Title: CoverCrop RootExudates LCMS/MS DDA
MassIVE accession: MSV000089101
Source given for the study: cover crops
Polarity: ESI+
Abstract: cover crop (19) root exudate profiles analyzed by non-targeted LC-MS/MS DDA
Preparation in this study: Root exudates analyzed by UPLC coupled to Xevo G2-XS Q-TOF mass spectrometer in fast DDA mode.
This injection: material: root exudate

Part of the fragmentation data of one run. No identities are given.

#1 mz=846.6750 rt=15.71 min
846.679 100
819.876 6
819.226 6
818.557 15
769.485 6
721.542 6
688.464 9
649.463 6
604.911 9
591.347 5
583.909 8
566.931 6
186.124 14
159.147 5

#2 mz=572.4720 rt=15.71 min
562.997 73
552.445 51
303.264 51
293.183 62
281.188 100
211.115 49
117.091 51

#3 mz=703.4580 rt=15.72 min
703.460 100
668.634 13
662.490 13
661.778 23
622.983 12
565.382 31
522.639 30
494.252 19
479.249 22
413.811 17
297.175 20
290.906 19
268.954 12
259.127 12

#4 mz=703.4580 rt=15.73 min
703.451 100
663.455 13
622.959 17
598.384 13
551.568 11
503.362 12
503.304 16
495.269 13
335.213 14
263.091 16

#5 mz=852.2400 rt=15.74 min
852.234 100
837.528 14
825.506 14
811.947 13
781.518 10
767.541 10
746.870 10
741.614 10
702.757 14
616.119 11
515.228 14
454.187 15
377.735 11

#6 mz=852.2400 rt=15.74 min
852.229 100
819.515 11
793.503 11
750.898 10
746.538 11
725.469 10
716.834 10
634.543 10
383.096 10
291.143 14
287.159 14
280.166 9
259.916 9
251.060 13

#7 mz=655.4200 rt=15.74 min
638.678 28
638.615 100
638.593 24
620.633 16
612.460 17
610.444 12
595.571 19
300.296 11
297.163 15
283.289 19
282.273 24
248.139 19
133.093 13
64.980 16

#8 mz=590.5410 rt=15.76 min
590.550 100
574.560 48
544.380 30
510.083 18
467.813 26
454.968 22
427.305 16
384.946 56
377.112 21
369.257 20
355.112 19
354.241 16
269.034 21
216.926 16

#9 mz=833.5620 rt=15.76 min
833.563 100
789.659 4
760.621 4
700.172 6
597.320 5
535.492 7
489.812 7
439.120 8
430.093 12
356.076 4
292.227 4
281.051 4
218.044 4
97.069 12

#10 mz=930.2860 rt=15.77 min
930.274 100
886.257 13
838.711 11
825.816 10
777.642 13
704.624 11
662.509 20
652.231 25
642.654 10
609.930 11
495.305 10
438.289 21
186.120 15
163.972 14

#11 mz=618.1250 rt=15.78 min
618.131 100
531.870 6
371.247 6
361.028 5
333.200 5
329.976 6
321.162 5
315.155 7
309.171 5
294.721 20
283.055 10
215.104 6
200.220 5
119.953 5

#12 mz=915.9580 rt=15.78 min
878.962 87
834.089 51
828.566 87
819.549 77
773.557 64
714.665 46
668.444 46
624.574 49
511.973 59
492.060 54
430.086 54
327.178 54
233.173 64
201.133 100

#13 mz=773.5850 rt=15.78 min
758.016 62
726.468 51
670.939 65
663.408 62
471.139 54
461.289 65
455.314 62
372.097 51
356.068 100
335.211 62
321.236 49
313.181 92
281.048 49
207.183 70

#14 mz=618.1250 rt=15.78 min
601.540 32
564.358 33
550.522 100
492.289 43
424.777 30
417.271 72
398.008 35
360.058 30
283.275 30
283.255 40
269.250 30
267.168 30
255.149 55
87.024 33

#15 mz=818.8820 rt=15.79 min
818.883 100
679.459 6
650.358 7
638.383 9
631.564 5
605.370 5
603.393 5
563.327 9
551.485 5
512.763 10
445.901 5
395.245 6
265.143 5
252.190 12

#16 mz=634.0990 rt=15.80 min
617.631 42
607.370 21
599.013 58
594.537 21
591.241 22
548.524 23
541.366 25
512.007 100
447.292 30
431.030 21
346.926 25
259.017 21
250.130 23
90.064 44

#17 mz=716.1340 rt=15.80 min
698.385 45
678.184 72
653.087 51
649.503 51
646.267 45
608.634 51
563.173 100
502.752 70
465.972 85
444.955 51
354.013 49
252.164 57
189.114 47
81.030 49

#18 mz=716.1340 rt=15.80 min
675.534 32
674.610 29
592.922 28
491.877 46
467.797 40
459.088 100
347.138 35
256.213 65
188.960 54
150.048 28

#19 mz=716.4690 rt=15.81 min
716.476 100
703.267 7
656.661 5
640.422 9
557.663 9
547.332 9
487.873 7
457.690 6
387.016 8
311.318 5
273.140 6
145.102 6

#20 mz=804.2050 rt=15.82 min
804.211 100
795.525 5
787.261 7
737.484 6
730.594 13
721.501 5
640.398 6
569.374 6
539.301 5
414.286 7
399.328 5
123.077 8
82.074 5

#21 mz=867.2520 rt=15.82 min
867.250 100
846.228 11
839.501 4
833.562 4
820.980 5
817.482 9
806.517 4
759.022 5
744.585 4
727.866 4
608.413 14
498.988 4
327.117 4
290.207 3

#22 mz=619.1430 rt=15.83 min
619.146 100
578.953 5
547.348 5
517.264 6
514.497 7
507.340 9
399.076 5
362.076 10
291.119 6

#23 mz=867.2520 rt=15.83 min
867.248 100
846.822 11
825.388 11
784.209 9
767.681 7
764.833 7
750.175 7
699.962 35
699.476 7
479.114 7
385.958 8
361.240 9
173.121 7
148.099 8

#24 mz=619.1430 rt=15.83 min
619.135 100
607.406 4
577.517 8
564.312 7
561.463 4
463.328 4
417.206 6
378.070 4
294.998 3
283.264 8
211.097 4
158.077 4

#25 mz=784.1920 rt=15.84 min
784.199 100
723.707 4
706.142 3
704.311 4
679.446 4
675.522 3
663.747 5
659.578 15
625.573 3
619.390 5
593.079 3
472.389 5
175.132 3
175.041 3

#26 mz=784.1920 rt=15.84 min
784.197 100
765.547 8
765.247 6
723.746 9
633.925 4
583.395 6
493.851 6
427.219 5
396.263 5
395.110 4
337.213 4
273.183 6
223.098 15
186.121 6

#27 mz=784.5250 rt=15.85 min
776.045 62
765.511 72
743.889 62
737.493 86
682.125 100
648.471 79
488.841 86
417.903 72
364.226 90
335.111 90
117.087 69

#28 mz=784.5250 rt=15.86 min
784.524 100
776.513 3
761.816 7
695.456 3
629.974 6
622.056 3
546.332 9
538.007 3
429.084 3
409.266 2
209.080 3
165.927 3
157.128 4
145.105 6

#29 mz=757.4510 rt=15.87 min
757.458 70
752.786 59
741.488 27
739.637 28
698.695 46
692.176 37
645.225 38
622.345 38
585.136 31
555.386 100
532.678 27
453.168 28
421.293 45
259.929 26

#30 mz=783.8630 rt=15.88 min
783.873 100
766.559 7
764.849 7
762.755 7
754.454 8
674.444 6
666.402 6
515.806 6
512.670 6
473.326 6
431.295 5
410.966 6
389.097 6
230.987 6

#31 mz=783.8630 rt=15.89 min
783.865 100
676.463 16
648.556 11
602.125 11
585.842 10
571.067 11
507.250 9
460.217 8
448.316 19
437.278 9
410.046 9
313.175 12
125.135 11
115.079 9

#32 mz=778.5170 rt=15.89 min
743.402 30
707.452 55
690.940 26
685.462 100
610.375 51
579.355 37
563.381 32
512.329 26
487.853 45
463.296 26
311.338 25
293.132 28
235.160 31
223.176 28

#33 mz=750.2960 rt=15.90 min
750.286 51
709.501 89
704.486 72
687.630 53
664.942 55
576.897 64
495.318 45
431.310 68
390.761 60
370.374 81
224.148 70
210.145 53
195.095 51
156.105 100

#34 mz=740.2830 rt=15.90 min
713.452 54
699.538 71
699.476 57
616.945 71
594.956 69
486.115 69
432.301 100
256.226 66
227.124 51

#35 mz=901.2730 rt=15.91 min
901.268 100
861.919 10
856.763 7
851.612 18
773.499 7
750.187 8
679.072 7
667.443 7
651.437 7
636.324 6
631.977 7
575.503 7
351.171 7
243.157 7

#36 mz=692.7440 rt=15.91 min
679.502 48
674.477 52
645.406 42
554.897 100
517.398 44
438.280 60
392.897 50
370.204 42
298.246 63
263.079 56
252.199 46
216.161 37
106.855 37
100.117 63

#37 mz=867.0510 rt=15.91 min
863.080 73
851.575 71
832.332 44
828.787 59
781.692 73
606.194 44
586.374 44
584.133 90
521.243 100
518.830 44
443.874 51
289.208 44
269.138 44

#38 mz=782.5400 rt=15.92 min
782.551 100
716.338 22
691.307 29
690.992 37
641.940 22
638.302 31
610.388 29
571.420 30
516.333 27
438.803 32
380.749 26
231.155 22
177.116 32
99.078 19

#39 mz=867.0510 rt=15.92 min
827.955 47
802.444 49
784.952 44
744.473 100
744.005 65
687.764 63
670.920 58
580.972 47
526.346 65
447.962 47
259.014 74
259.000 44
172.103 53
147.079 70

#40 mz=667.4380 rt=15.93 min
621.244 44
614.112 37
594.725 33
495.817 39
469.943 51
464.005 39
391.233 35
379.911 100
311.167 33
293.077 42
266.978 35
259.924 65
161.021 70
133.980 72

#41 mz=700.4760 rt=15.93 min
700.483 85
683.645 27
682.636 100
673.441 17
655.435 17
598.363 35
583.366 19
546.887 66
409.258 18
334.306 24
300.278 30
238.944 26
232.911 19
163.108 23

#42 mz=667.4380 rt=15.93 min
615.376 48
593.616 54
573.960 31
556.258 27
551.340 33
501.249 31
439.290 100
389.257 34
345.154 34
321.977 75
287.076 36
255.161 37
210.142 28

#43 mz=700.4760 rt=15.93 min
700.475 34
682.644 100
664.640 29
661.509 20
646.639 21
491.326 23
465.829 26
446.785 20
362.097 20
345.052 20
333.200 20
319.327 18
282.278 58
241.218 20

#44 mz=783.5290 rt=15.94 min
783.533 100
778.037 5
655.516 5
652.731 5
497.830 7
472.143 6
338.992 8
325.199 11
312.323 5
273.199 8
230.144 5
230.095 6
185.112 5
121.106 5

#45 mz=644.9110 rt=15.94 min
597.816 60
571.381 83
561.888 71
534.377 51
464.311 57
459.296 71
407.118 83
362.167 63
310.269 54
309.278 51
295.267 74
239.155 60
237.186 100
223.092 71

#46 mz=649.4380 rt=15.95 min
632.617 45
566.288 100
548.392 35
543.841 43
495.273 45
476.913 35
453.298 37
433.367 49

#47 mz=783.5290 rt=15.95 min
783.526 100
769.245 24
738.054 26
669.850 37
626.419 24
606.205 22
580.292 49
560.888 48
528.210 26
392.343 50
369.894 26
232.992 22
198.123 22
175.142 23

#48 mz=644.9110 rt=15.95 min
628.393 32
609.977 32
604.435 31
555.049 31
542.960 29
526.965 28
468.348 77
371.233 29
331.222 55
246.997 28
226.968 60
79.066 31
62.040 100

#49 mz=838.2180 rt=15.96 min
838.208 100
793.525 5
608.541 7
593.415 16
540.119 9
519.866 5
381.076 5
329.127 6
297.287 5
237.137 6
225.005 5
186.120 5
164.064 5
96.126 14

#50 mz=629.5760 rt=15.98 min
528.235 49
417.255 49
402.316 45
317.176 39
269.085 100
221.144 39
139.921 65
133.087 86
90.982 43

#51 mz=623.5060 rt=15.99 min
486.994 60
470.066 38
321.091 72
289.255 47
173.062 100
73.029 51

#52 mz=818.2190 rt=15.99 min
818.209 100
789.535 5
789.217 9
782.778 10
773.563 5
733.539 5
558.667 5
541.793 5
525.846 13
492.430 5
472.967 5
468.393 5
215.147 7
209.154 7

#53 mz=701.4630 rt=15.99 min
684.474 77
659.431 46
646.388 50
622.186 73
608.433 100
589.620 77
535.167 65
511.834 52
463.993 58
380.002 67
331.221 50
200.137 63
191.036 52
93.028 44

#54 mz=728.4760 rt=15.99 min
728.481 100
710.653 31
708.966 30
694.400 50
677.891 40
669.604 27
657.435 38
587.518 29
451.331 25
421.247 48
419.316 36
403.359 36
331.192 31
189.022 29

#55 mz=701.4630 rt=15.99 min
701.468 100
661.504 12
660.609 12
579.396 17
532.024 12
518.349 13
515.672 18
503.310 25
479.381 14
445.288 18
435.510 21
358.302 12
351.214 22
217.985 13

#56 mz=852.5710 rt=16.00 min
852.574 100
812.038 9
777.993 5
746.401 5
732.738 4
680.624 4
636.309 5
602.514 3
592.400 3
582.937 3
580.369 6
527.795 3
292.147 5
89.054 4

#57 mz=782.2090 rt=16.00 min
766.259 52
758.511 63
749.821 50
741.524 56
736.657 78
720.025 56
681.410 44
626.897 56
612.412 46
576.138 100
565.377 57
468.819 61
400.257 43
326.869 76

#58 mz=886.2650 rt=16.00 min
886.255 100
871.957 11
867.647 40
867.211 12
857.748 12
841.653 19
771.544 12
744.508 15
737.606 11
636.110 17
601.881 10
304.099 10
273.186 13
80.954 13

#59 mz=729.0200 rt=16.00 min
729.016 100
699.439 18
699.125 14
697.477 19
696.464 13
669.647 13
668.772 17
622.442 24
561.944 23
544.535 24

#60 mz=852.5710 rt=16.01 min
852.575 100
817.741 2
808.564 3
776.753 2
770.960 2
768.537 2
767.216 4
749.873 4
723.473 2
704.414 3
445.189 2
261.165 2
190.932 2
178.118 2
